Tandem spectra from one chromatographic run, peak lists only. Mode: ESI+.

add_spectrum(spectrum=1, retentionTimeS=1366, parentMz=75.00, mz=np.array([51.022, 52.031, 53.001, 53.037, 55.053, 56.048, 57.067, 58.028, 58.064, 59.049, 59.856, 60.043, 60.080, 61.040, 65.041, 67.052, 69.043, 70.063, 71.061, 72.040, 72.078, 73.065]), intensity=np.array([4, 4, 15, 14, 4, 7, 2, 5, 5, 80, 4, 100, 4, 15, 8, 8, 30, 15, 2, 3, 6, 6]))

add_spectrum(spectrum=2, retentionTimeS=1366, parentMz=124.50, mz=np.array([51.022, 53.038, 55.054, 58.064, 59.048, 60.044, 61.040, 65.038, 67.048, 69.069, 72.081, 73.064, 77.039, 78.034, 79.053, 80.049, 81.070, 89.059, 91.052, 92.052, 93.055, 100.074, 103.052, 105.067, 106.064, 107.070, 108.079, 109.010, 109.076, 114.089, 115.054, 119.053, 120.078, 121.027, 121.086, 122.095]), intensity=np.array([18, 15, 21, 21, 67, 39, 13, 83, 34, 18, 52, 63, 71, 23, 49, 27, 39, 13, 48, 25, 62, 16, 25, 13, 41, 53, 50, 100, 38, 28, 16, 18, 27, 24, 20, 93]))

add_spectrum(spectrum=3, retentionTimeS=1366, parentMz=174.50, mz=np.array([55.055, 57.071, 67.054, 69.071, 73.066, 77.040, 79.055, 81.070, 83.087, 91.054, 93.068, 95.085, 102.092, 105.070, 107.086, 109.100, 115.053, 117.059, 119.085, 121.099, 123.115, 130.065, 133.098, 135.116, 149.023, 152.145, 153.128, 156.081, 158.098, 158.154, 159.157, 161.134, 163.147, 164.145, 170.096, 172.102]), intensity=np.array([18, 13, 9, 18, 8, 7, 9, 13, 6, 11, 12, 12, 17, 5, 16, 5, 8, 6, 10, 7, 6, 6, 7, 21, 16, 8, 12, 5, 8, 100, 12, 5, 12, 5, 10, 7]))

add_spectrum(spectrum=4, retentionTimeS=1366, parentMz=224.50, mz=np.array([55.054, 67.054, 69.069, 79.054, 81.069, 83.084, 91.054, 93.070, 95.085, 97.100, 105.070, 107.085, 109.099, 119.085, 121.101, 123.115, 131.086, 133.100, 135.079, 135.116, 137.132, 141.001, 145.099, 147.115, 149.023, 149.096, 155.140, 161.131, 163.145, 181.160, 189.162, 190.166, 205.157, 207.172, 219.172, 221.175]), intensity=np.array([37, 82, 34, 41, 78, 26, 45, 63, 78, 21, 31, 36, 32, 44, 46, 25, 23, 71, 22, 52, 40, 22, 24, 33, 81, 23, 30, 40, 51, 24, 94, 24, 89, 100, 26, 20]))

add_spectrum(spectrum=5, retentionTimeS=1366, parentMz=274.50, mz=np.array([55.055, 57.070, 67.055, 69.071, 71.086, 79.055, 81.070, 83.087, 93.071, 95.087, 97.102, 107.086, 109.102, 119.086, 121.102, 123.118, 133.102, 135.117, 137.134, 147.117, 149.024, 149.133, 150.027, 151.113, 155.143, 158.155, 161.133, 163.149, 165.128, 175.148, 205.088, 245.227, 251.202, 263.239, 270.281, 271.283]), intensity=np.array([10, 9, 23, 11, 8, 8, 26, 10, 9, 24, 9, 9, 12, 7, 13, 11, 11, 12, 8, 8, 100, 13, 11, 6, 6, 6, 9, 7, 6, 6, 8, 15, 7, 21, 32, 9]))

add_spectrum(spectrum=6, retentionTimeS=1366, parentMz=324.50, mz=np.array([55.055, 57.071, 67.054, 69.070, 71.086, 81.071, 83.086, 95.086, 97.102, 119.085, 121.101, 133.102, 135.117, 141.130, 147.116, 149.133, 161.136, 163.147, 245.229, 263.238, 264.244, 277.216, 281.250, 282.250, 283.257, 291.227, 299.262, 309.264, 312.363, 313.281, 314.280, 316.279, 317.263, 320.268, 321.274, 322.283]), intensity=np.array([13, 20, 17, 26, 19, 35, 20, 27, 15, 16, 24, 25, 17, 14, 15, 21, 16, 15, 25, 57, 15, 14, 100, 32, 16, 14, 15, 17, 22, 27, 19, 17, 25, 15, 28, 17]))

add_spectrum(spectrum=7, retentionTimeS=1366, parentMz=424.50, mz=np.array([81.070, 95.086, 121.100, 133.100, 147.115, 149.021, 171.136, 185.120, 279.230, 319.261, 377.337, 385.311, 387.327, 389.339, 390.343, 391.347, 395.331, 397.346, 401.337, 402.343, 403.356, 404.359, 405.368, 406.370, 407.341, 408.351, 409.351, 411.320, 413.340, 414.345, 415.355, 416.357, 417.339, 419.338, 420.346, 421.347]), intensity=np.array([8, 9, 8, 8, 8, 8, 16, 9, 10, 9, 10, 8, 22, 40, 11, 21, 10, 22, 22, 7, 46, 16, 53, 20, 36, 13, 9, 18, 50, 19, 100, 25, 20, 25, 10, 16]))

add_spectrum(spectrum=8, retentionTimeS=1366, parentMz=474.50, mz=np.array([133.102, 251.202, 263.237, 291.234, 309.280, 317.268, 349.348, 367.359, 391.360, 397.348, 398.351, 405.375, 413.344, 415.358, 416.363, 417.370, 431.356, 432.362, 433.368, 434.374, 435.378, 439.359, 441.376, 449.366, 450.369, 451.380, 452.384, 457.369, 459.384, 463.367, 465.375, 467.376, 468.382, 469.390, 470.394, 471.398]), intensity=np.array([6, 8, 10, 7, 9, 7, 8, 8, 12, 19, 6, 10, 9, 100, 35, 10, 13, 6, 79, 48, 11, 10, 9, 12, 7, 20, 8, 10, 12, 8, 7, 24, 10, 40, 21, 8]))

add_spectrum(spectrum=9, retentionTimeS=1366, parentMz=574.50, mz=np.array([263.238, 279.233, 280.236, 281.250, 299.261, 317.270, 339.253, 391.356, 463.371, 521.425, 523.439, 531.443, 532.447, 533.458, 539.441, 541.457, 545.487, 547.434, 549.453, 550.457, 550.626, 551.370, 551.465, 553.389, 555.439, 557.456, 558.462, 559.470, 560.474, 561.487, 562.491, 563.431, 564.432, 565.447, 567.461, 571.433]), intensity=np.array([16, 42, 13, 40, 16, 25, 12, 12, 12, 20, 13, 14, 12, 16, 21, 13, 12, 14, 32, 24, 24, 21, 13, 11, 16, 100, 41, 66, 21, 53, 22, 53, 20, 15, 22, 12]))

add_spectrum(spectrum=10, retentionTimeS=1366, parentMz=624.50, mz=np.array([277.216, 279.231, 281.247, 355.071, 557.452, 573.448, 575.465, 576.467, 577.475, 589.442, 591.456, 593.479, 594.482, 595.487, 601.386, 601.470, 603.402, 604.435, 605.416, 606.423, 607.435, 608.449, 609.465, 610.186, 610.476, 611.177, 611.484, 613.425, 614.430, 615.450, 616.457, 617.462, 618.469, 619.476, 620.473, 621.448]), intensity=np.array([13, 33, 16, 23, 38, 31, 77, 36, 17, 16, 30, 43, 15, 15, 14, 19, 32, 16, 100, 45, 67, 37, 42, 31, 23, 20, 18, 88, 39, 78, 34, 58, 25, 34, 24, 23]))

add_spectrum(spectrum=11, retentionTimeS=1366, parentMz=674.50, mz=np.array([383.135, 429.084, 439.202, 440.208, 495.265, 496.269, 497.266, 551.327, 552.333, 553.338, 607.389, 608.391, 609.398, 651.451, 652.454, 653.464, 654.478, 655.459, 661.404, 663.449, 664.454, 665.455, 666.456, 670.525, 672.527]), intensity=np.array([2, 2, 8, 2, 32, 14, 3, 38, 18, 4, 52, 24, 8, 12, 4, 8, 2, 2, 3, 100, 63, 20, 6, 5, 2]))

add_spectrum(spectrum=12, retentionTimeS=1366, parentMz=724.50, mz=np.array([184.073, 283.263, 309.273, 311.294, 495.263, 551.328, 552.320, 607.385, 608.400, 663.453, 664.456, 665.458, 685.438, 697.526, 701.406, 702.414, 702.531, 703.210, 703.404, 703.571, 705.474, 706.541, 707.491, 708.494, 709.507, 711.480, 713.494, 714.441, 714.536, 715.529, 717.488, 718.009, 718.452, 719.506, 721.496, 722.510]), intensity=np.array([10, 6, 8, 13, 10, 15, 6, 24, 12, 100, 48, 15, 12, 5, 58, 25, 8, 5, 10, 8, 8, 9, 6, 9, 12, 6, 10, 6, 12, 17, 17, 6, 5, 9, 11, 7]))

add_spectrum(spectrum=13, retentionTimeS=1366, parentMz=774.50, mz=np.array([177.111, 184.074, 309.277, 311.295, 312.301, 371.106, 429.096, 495.440, 521.464, 663.434, 750.544, 752.996, 753.531, 754.546, 755.620, 756.540, 757.447, 757.547, 758.213, 758.469, 758.550, 759.215, 759.560, 760.230, 760.502, 761.527, 762.013, 762.580, 763.028, 763.531, 764.533, 765.553, 766.697, 767.527, 768.559, 768.684]), intensity=np.array([18, 26, 37, 74, 18, 24, 18, 26, 21, 17, 36, 24, 47, 27, 22, 54, 17, 39, 39, 25, 33, 43, 44, 16, 22, 100, 26, 30, 18, 57, 32, 46, 16, 22, 20, 17]))

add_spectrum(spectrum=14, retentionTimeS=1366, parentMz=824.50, mz=np.array([184.073, 281.047, 309.280, 311.300, 355.070, 356.080, 371.100, 429.085, 445.128, 503.111, 797.033, 801.573, 802.538, 802.593, 803.601, 804.626, 805.542, 806.043, 806.560, 807.575, 808.570, 810.524, 811.566, 813.506, 813.589, 815.209, 815.592, 816.513, 817.521, 818.569, 819.049, 819.560, 820.052, 820.514, 821.593, 822.539]), intensity=np.array([22, 23, 50, 100, 63, 24, 64, 21, 30, 35, 32, 26, 39, 44, 40, 26, 92, 77, 75, 72, 23, 28, 45, 21, 25, 22, 32, 21, 23, 51, 40, 22, 34, 28, 44, 21]))

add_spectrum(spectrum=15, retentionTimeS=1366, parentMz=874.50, mz=np.array([157.125, 309.277, 311.291, 337.313, 355.067, 357.069, 371.102, 372.100, 373.104, 445.123, 446.122, 817.194, 818.223, 851.258, 851.579, 852.253, 853.244, 853.578, 854.232, 855.576, 856.546, 856.598, 857.565, 858.546, 858.633, 863.089, 863.594, 864.067, 868.603, 869.594, 870.536, 870.999, 871.188, 871.583, 872.064, 872.625]), intensity=np.array([7, 23, 7, 7, 14, 9, 9, 9, 7, 7, 7, 6, 6, 42, 6, 31, 11, 13, 12, 9, 10, 6, 11, 6, 7, 7, 9, 6, 20, 19, 11, 7, 7, 13, 8, 100]))

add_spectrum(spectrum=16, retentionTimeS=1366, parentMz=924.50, mz=np.array([133.082, 298.981, 307.262, 309.276, 310.276, 353.317, 899.621, 901.516, 902.534, 902.630, 903.673, 904.019, 904.508, 905.525, 905.608, 906.566, 907.089, 907.515, 908.093, 909.575, 909.779, 910.574, 912.639, 913.622, 914.616, 915.596, 916.104, 916.649, 917.649, 918.643, 918.691, 919.675, 920.682, 921.613, 922.616]), intensity=np.array([3, 3, 5, 14, 4, 2, 12, 4, 5, 3, 2, 2, 7, 2, 3, 8, 5, 2, 5, 11, 4, 7, 16, 13, 4, 6, 5, 100, 55, 9, 3, 8, 2, 4, 6]))

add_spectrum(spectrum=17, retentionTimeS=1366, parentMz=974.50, mz=np.array([221.142, 307.269, 309.278, 310.287, 323.268, 339.209, 939.605, 943.650, 944.629, 945.664, 952.605, 956.579, 956.665, 956.738, 957.658, 958.576, 958.652, 959.669, 960.579, 960.677, 961.690, 962.585, 962.669, 963.685, 964.720, 965.672, 969.661, 971.606]), intensity=np.array([3, 2, 16, 4, 3, 4, 4, 4, 5, 4, 14, 4, 19, 5, 22, 3, 12, 3, 9, 100, 61, 3, 11, 4, 4, 5, 7, 3]))

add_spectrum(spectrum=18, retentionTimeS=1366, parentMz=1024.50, mz=np.array([307.257, 309.277, 310.284, 311.296, 987.686, 1001.680, 1002.239, 1003.120, 1004.619, 1004.709, 1004.763, 1005.697, 1006.117, 1006.715, 1009.692, 1010.690, 1011.654, 1017.677, 1018.196]), intensity=np.array([20, 20, 13, 5, 12, 12, 18, 24, 18, 73, 82, 100, 55, 72, 18, 24, 12, 6, 37]))

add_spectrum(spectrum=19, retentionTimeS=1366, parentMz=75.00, mz=np.array([50.015, 51.021, 52.031, 53.001, 53.037, 54.006, 54.033, 55.052, 56.050, 57.033, 57.068, 58.028, 58.064, 59.048, 59.862, 60.043, 61.005, 61.034, 65.037, 66.040, 67.053, 68.050, 69.042, 70.063, 72.044, 72.079, 73.063]), intensity=np.array([6, 12, 5, 14, 16, 2, 9, 6, 4, 3, 2, 5, 8, 88, 2, 100, 2, 24, 12, 8, 16, 4, 37, 20, 9, 8, 2]))

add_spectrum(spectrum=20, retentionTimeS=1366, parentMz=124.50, mz=np.array([51.022, 53.038, 55.053, 58.065, 59.048, 60.043, 65.037, 67.053, 72.080, 73.064, 77.037, 79.051, 81.067, 82.066, 91.052, 92.050, 93.037, 93.056, 94.053, 95.085, 100.076, 103.051, 105.068, 106.064, 107.074, 108.078, 109.009, 109.078, 110.059, 114.090, 118.060, 118.085, 120.080, 121.030, 121.082, 122.095]), intensity=np.array([13, 17, 17, 23, 65, 29, 100, 25, 39, 52, 48, 29, 22, 14, 37, 13, 22, 53, 16, 18, 15, 16, 22, 43, 37, 31, 82, 26, 12, 18, 12, 16, 34, 24, 26, 83]))

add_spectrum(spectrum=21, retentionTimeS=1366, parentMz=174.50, mz=np.array([55.055, 57.069, 67.055, 69.070, 79.054, 81.070, 83.085, 91.055, 93.069, 95.085, 97.064, 102.091, 105.068, 107.084, 109.101, 119.085, 121.099, 133.101, 135.115, 137.132, 149.023, 151.113, 152.143, 153.126, 156.079, 157.087, 158.095, 158.153, 159.092, 159.157, 161.132, 163.146, 164.145, 170.097, 171.094, 172.102]), intensity=np.array([24, 16, 14, 23, 11, 19, 10, 12, 16, 11, 7, 15, 5, 12, 9, 11, 8, 10, 28, 7, 20, 7, 6, 19, 6, 7, 11, 100, 6, 16, 9, 26, 8, 10, 6, 6]))

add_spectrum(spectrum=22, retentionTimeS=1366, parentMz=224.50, mz=np.array([55.054, 57.070, 67.054, 69.070, 79.054, 81.070, 91.054, 93.070, 95.086, 97.101, 105.070, 107.085, 109.102, 119.085, 121.101, 123.118, 131.085, 133.101, 135.084, 135.117, 137.133, 141.001, 145.100, 147.116, 149.023, 149.096, 149.133, 155.143, 161.133, 163.147, 187.151, 189.164, 205.159, 207.175, 219.178, 220.183]), intensity=np.array([33, 19, 61, 37, 40, 79, 32, 54, 71, 23, 26, 35, 41, 56, 57, 29, 23, 62, 19, 42, 38, 20, 26, 31, 68, 21, 18, 28, 35, 55, 17, 84, 71, 100, 17, 26]))

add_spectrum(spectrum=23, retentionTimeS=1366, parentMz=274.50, mz=np.array([55.054, 57.070, 67.054, 69.069, 71.085, 79.053, 81.069, 83.085, 93.068, 95.084, 97.100, 107.085, 109.100, 119.085, 121.101, 123.116, 133.101, 135.117, 137.132, 141.127, 147.116, 149.023, 149.133, 150.026, 151.112, 155.143, 161.132, 163.148, 165.127, 179.143, 245.228, 251.202, 263.237, 265.253, 270.280, 271.280]), intensity=np.array([12, 15, 25, 16, 11, 8, 33, 14, 10, 35, 11, 11, 18, 9, 18, 15, 13, 17, 13, 7, 11, 100, 9, 10, 9, 9, 11, 11, 7, 8, 21, 13, 35, 11, 29, 9]))

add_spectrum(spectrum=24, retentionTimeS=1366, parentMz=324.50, mz=np.array([57.070, 69.070, 71.086, 81.070, 83.087, 95.087, 107.085, 109.101, 111.117, 121.101, 123.118, 133.101, 135.117, 141.128, 147.115, 161.135, 163.149, 168.176, 175.151, 185.119, 245.225, 263.237, 264.243, 279.236, 281.251, 282.252, 283.262, 291.233, 295.229, 299.256, 309.279, 312.367, 313.276, 319.273, 321.283, 322.284]), intensity=np.array([18, 23, 15, 31, 16, 29, 14, 15, 16, 17, 18, 21, 18, 14, 17, 15, 14, 18, 19, 17, 22, 59, 17, 19, 100, 51, 30, 15, 16, 21, 17, 29, 32, 25, 17, 14]))

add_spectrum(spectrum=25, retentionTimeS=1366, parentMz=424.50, mz=np.array([95.084, 121.100, 133.096, 135.116, 147.116, 149.132, 171.135, 187.145, 263.234, 279.231, 319.262, 377.337, 387.328, 389.339, 391.346, 393.351, 395.332, 397.340, 399.324, 401.337, 403.355, 404.358, 405.369, 406.373, 407.346, 408.349, 409.339, 411.324, 412.336, 413.338, 414.338, 415.355, 416.357, 417.348, 419.341, 421.348]), intensity=np.array([9, 11, 10, 10, 9, 9, 20, 10, 10, 14, 9, 9, 21, 37, 24, 9, 10, 14, 9, 25, 53, 16, 72, 21, 45, 12, 12, 17, 10, 54, 13, 100, 27, 25, 26, 18]))

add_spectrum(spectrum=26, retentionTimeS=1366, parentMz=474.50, mz=np.array([133.099, 251.199, 263.235, 279.231, 291.230, 309.273, 349.343, 367.357, 391.354, 397.345, 398.345, 405.370, 413.340, 415.355, 416.360, 417.365, 431.352, 432.351, 433.365, 434.370, 435.374, 439.355, 441.373, 449.359, 451.377, 452.380, 457.364, 459.380, 461.379, 463.364, 465.368, 467.372, 468.377, 469.386, 470.390, 471.395]), intensity=np.array([7, 9, 9, 7, 9, 9, 9, 9, 13, 17, 8, 13, 9, 100, 36, 11, 14, 6, 95, 52, 10, 10, 10, 10, 22, 9, 11, 13, 7, 8, 8, 26, 10, 44, 22, 9]))

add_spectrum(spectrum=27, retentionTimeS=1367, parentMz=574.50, mz=np.array([263.235, 277.215, 279.231, 281.246, 299.258, 317.269, 339.253, 389.335, 391.352, 435.346, 461.361, 463.369, 521.430, 523.439, 531.442, 533.449, 539.442, 541.452, 545.487, 547.432, 549.451, 550.455, 550.629, 551.372, 551.466, 555.436, 557.455, 558.460, 559.471, 560.473, 561.485, 562.489, 563.427, 564.432, 565.443, 567.460]), intensity=np.array([14, 12, 34, 40, 13, 23, 12, 10, 11, 11, 12, 10, 17, 12, 15, 15, 18, 12, 12, 14, 31, 22, 21, 17, 12, 16, 100, 36, 63, 25, 49, 20, 46, 19, 17, 19]))

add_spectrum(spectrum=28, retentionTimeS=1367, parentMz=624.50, mz=np.array([279.232, 281.248, 295.227, 355.071, 557.455, 558.450, 573.450, 575.469, 576.469, 577.480, 587.450, 591.461, 593.479, 594.480, 601.405, 603.394, 603.491, 604.415, 605.418, 606.424, 607.431, 608.437, 609.455, 610.185, 610.470, 611.182, 611.477, 613.425, 614.433, 615.453, 616.457, 617.467, 618.471, 619.474, 620.471, 621.428]), intensity=np.array([27, 12, 12, 13, 35, 12, 21, 72, 28, 15, 12, 29, 45, 20, 17, 28, 19, 19, 100, 48, 57, 34, 43, 20, 28, 13, 17, 72, 38, 70, 28, 48, 25, 40, 13, 18]))

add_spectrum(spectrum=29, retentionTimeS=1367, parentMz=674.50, mz=np.array([439.202, 440.203, 495.264, 496.267, 497.266, 551.328, 552.326, 553.332, 607.389, 608.390, 609.394, 650.447, 651.452, 652.461, 653.458, 656.524, 661.417, 663.450, 664.453, 665.459, 666.454, 670.509]), intensity=np.array([9, 3, 27, 13, 3, 33, 14, 3, 44, 24, 5, 2, 9, 3, 7, 2, 2, 100, 82, 16, 5, 4]))

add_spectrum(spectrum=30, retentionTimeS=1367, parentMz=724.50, mz=np.array([133.087, 184.074, 309.278, 311.296, 495.268, 551.333, 552.340, 607.393, 608.401, 609.405, 663.452, 664.456, 665.454, 701.410, 701.539, 702.412, 703.421, 703.533, 706.477, 708.512, 709.482, 711.411, 712.570, 713.448, 714.441, 714.531, 715.572, 716.540, 717.477, 717.546, 717.989, 718.541, 719.500, 720.501, 721.513, 722.510]), intensity=np.array([7, 10, 10, 18, 12, 17, 9, 36, 13, 11, 100, 57, 10, 77, 7, 51, 19, 8, 8, 13, 13, 7, 6, 14, 7, 12, 12, 12, 12, 9, 9, 10, 11, 17, 17, 13]))

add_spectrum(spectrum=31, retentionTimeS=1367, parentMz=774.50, mz=np.array([184.076, 309.280, 311.294, 355.073, 495.434, 663.439, 743.580, 751.536, 753.497, 754.546, 756.557, 757.558, 758.214, 758.551, 759.568, 760.207, 760.586, 761.233, 761.523, 762.029, 762.520, 762.573, 763.009, 763.232, 763.479, 764.531, 765.558, 766.537, 766.691, 767.537, 769.533, 771.528, 772.504]), intensity=np.array([27, 41, 50, 23, 28, 20, 28, 25, 45, 41, 49, 34, 56, 62, 46, 24, 35, 19, 100, 32, 27, 20, 31, 20, 50, 54, 39, 28, 38, 43, 35, 26, 36]))

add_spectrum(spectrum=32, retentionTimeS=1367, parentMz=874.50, mz=np.array([157.123, 282.056, 309.279, 310.281, 311.289, 341.022, 355.069, 356.075, 357.074, 371.108, 372.106, 373.104, 429.084, 446.121, 850.256, 851.245, 851.552, 852.255, 853.256, 853.571, 854.245, 855.595, 856.594, 857.565, 858.593, 859.567, 861.542, 862.574, 863.589, 868.600, 869.584, 871.564, 871.618, 872.083, 872.225, 872.633]), intensity=np.array([5, 7, 20, 8, 6, 4, 13, 5, 7, 5, 7, 5, 5, 8, 10, 29, 4, 36, 4, 5, 10, 11, 13, 4, 4, 6, 5, 4, 5, 24, 8, 8, 12, 8, 5, 100]))

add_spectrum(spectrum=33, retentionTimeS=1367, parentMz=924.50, mz=np.array([133.084, 177.108, 309.278, 310.275, 311.297, 627.525, 899.622, 900.485, 900.654, 901.541, 902.469, 902.588, 904.446, 904.549, 906.206, 906.596, 906.640, 908.606, 909.489, 909.583, 910.616, 911.136, 911.602, 912.618, 913.620, 914.618, 915.546, 915.606, 916.113, 916.646, 917.596, 917.659, 918.660, 919.663, 921.626, 922.010]), intensity=np.array([4, 4, 14, 3, 3, 3, 4, 3, 8, 13, 3, 5, 3, 5, 3, 6, 4, 3, 4, 16, 7, 3, 3, 23, 13, 5, 4, 19, 8, 100, 6, 59, 31, 6, 6, 10]))

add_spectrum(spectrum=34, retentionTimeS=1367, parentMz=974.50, mz=np.array([307.267, 309.282, 310.284, 311.293, 353.300, 417.226, 952.614, 954.559, 955.646, 956.663, 957.528, 957.667, 958.108, 958.621, 959.655, 960.140, 960.687, 961.087, 961.684, 962.691, 963.603, 963.770, 965.577, 967.689, 970.313, 970.595]), intensity=np.array([7, 12, 3, 2, 2, 2, 2, 6, 4, 19, 5, 11, 5, 5, 13, 11, 100, 11, 84, 24, 5, 8, 11, 4, 2, 2]))

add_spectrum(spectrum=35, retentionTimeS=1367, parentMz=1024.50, mz=np.array([133.086, 307.262, 309.280, 311.270, 323.261, 441.370, 988.695, 1000.680, 1001.659, 1004.721, 1005.692, 1005.734, 1006.741, 1010.214, 1016.558, 1017.711, 1018.186, 1020.660, 1022.605]), intensity=np.array([5, 5, 22, 7, 6, 2, 3, 21, 3, 100, 11, 31, 15, 3, 13, 7, 10, 23, 3]))

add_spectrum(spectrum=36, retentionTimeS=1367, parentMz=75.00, mz=np.array([50.014, 51.021, 52.029, 53.003, 53.038, 55.054, 56.013, 56.051, 57.060, 58.028, 58.065, 59.050, 60.045, 60.081, 61.032, 61.044, 62.021, 63.025, 65.039, 66.047, 67.057, 68.052, 69.045, 70.065, 71.063, 72.044, 72.082, 73.048, 73.087]), intensity=np.array([9, 10, 3, 13, 23, 14, 5, 9, 3, 6, 5, 100, 96, 4, 14, 6, 5, 3, 18, 3, 10, 4, 48, 14, 8, 7, 31, 3, 4]))

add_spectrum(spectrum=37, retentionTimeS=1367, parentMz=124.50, mz=np.array([51.022, 53.039, 55.054, 58.065, 59.049, 60.045, 65.039, 67.054, 72.081, 73.065, 77.038, 78.034, 79.055, 80.051, 81.069, 89.056, 91.054, 92.049, 93.059, 100.075, 103.055, 106.064, 107.052, 107.071, 108.080, 109.012, 109.075, 110.063, 114.092, 115.054, 117.058, 118.065, 120.081, 121.030, 121.085, 122.096]), intensity=np.array([20, 19, 26, 18, 83, 24, 97, 19, 66, 69, 79, 24, 47, 25, 19, 17, 64, 16, 46, 22, 36, 29, 18, 57, 47, 77, 37, 21, 42, 25, 28, 22, 33, 22, 30, 100]))

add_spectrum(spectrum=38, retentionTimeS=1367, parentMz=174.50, mz=np.array([55.053, 57.069, 67.053, 69.068, 73.063, 77.038, 79.053, 81.069, 83.085, 91.052, 93.070, 95.084, 97.064, 102.090, 105.069, 107.084, 109.100, 117.066, 119.085, 121.098, 130.066, 133.099, 135.115, 137.132, 149.023, 152.142, 153.126, 156.081, 158.095, 158.153, 159.155, 161.132, 163.146, 170.097, 171.139, 172.101]), intensity=np.array([20, 11, 14, 22, 7, 6, 12, 22, 10, 10, 16, 15, 6, 13, 7, 12, 7, 8, 11, 9, 6, 9, 29, 5, 22, 7, 20, 7, 8, 100, 14, 5, 23, 10, 5, 9]))

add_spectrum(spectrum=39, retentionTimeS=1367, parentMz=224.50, mz=np.array([55.054, 57.069, 67.054, 69.070, 79.053, 81.070, 83.085, 91.053, 93.070, 95.086, 105.069, 107.086, 109.102, 119.085, 121.101, 123.117, 131.084, 133.100, 135.085, 135.117, 137.132, 145.101, 147.117, 149.023, 149.096, 149.132, 155.143, 161.132, 163.147, 177.162, 189.163, 205.159, 207.174, 209.170, 215.168, 220.183]), intensity=np.array([31, 21, 61, 37, 34, 80, 22, 34, 55, 84, 23, 39, 33, 49, 54, 26, 20, 56, 20, 54, 45, 26, 31, 60, 25, 17, 43, 37, 59, 19, 90, 100, 90, 18, 19, 30]))

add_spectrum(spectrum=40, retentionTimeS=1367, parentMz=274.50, mz=np.array([55.053, 57.069, 67.053, 69.069, 71.084, 79.052, 81.068, 83.084, 93.070, 95.084, 97.099, 107.083, 109.099, 119.085, 121.101, 123.115, 133.100, 135.116, 137.130, 147.116, 149.023, 149.133, 150.026, 151.110, 155.142, 161.131, 163.146, 179.143, 189.162, 245.226, 251.199, 263.233, 264.238, 265.249, 270.278, 271.280]), intensity=np.array([9, 14, 22, 13, 10, 7, 31, 12, 8, 31, 13, 9, 15, 7, 15, 14, 11, 17, 15, 11, 100, 11, 9, 8, 7, 11, 8, 7, 7, 24, 14, 31, 7, 11, 29, 8]))

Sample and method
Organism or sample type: Homo sapiens
Mass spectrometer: TripleTOF 5600+
Method: SWATH positive mode
Material: serum
Clinical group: NASH with hepatocellular carcinoma
Data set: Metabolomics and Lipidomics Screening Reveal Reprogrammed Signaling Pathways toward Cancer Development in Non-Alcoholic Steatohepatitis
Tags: NASH, HCC, Cancer, Metabolomics
Accession: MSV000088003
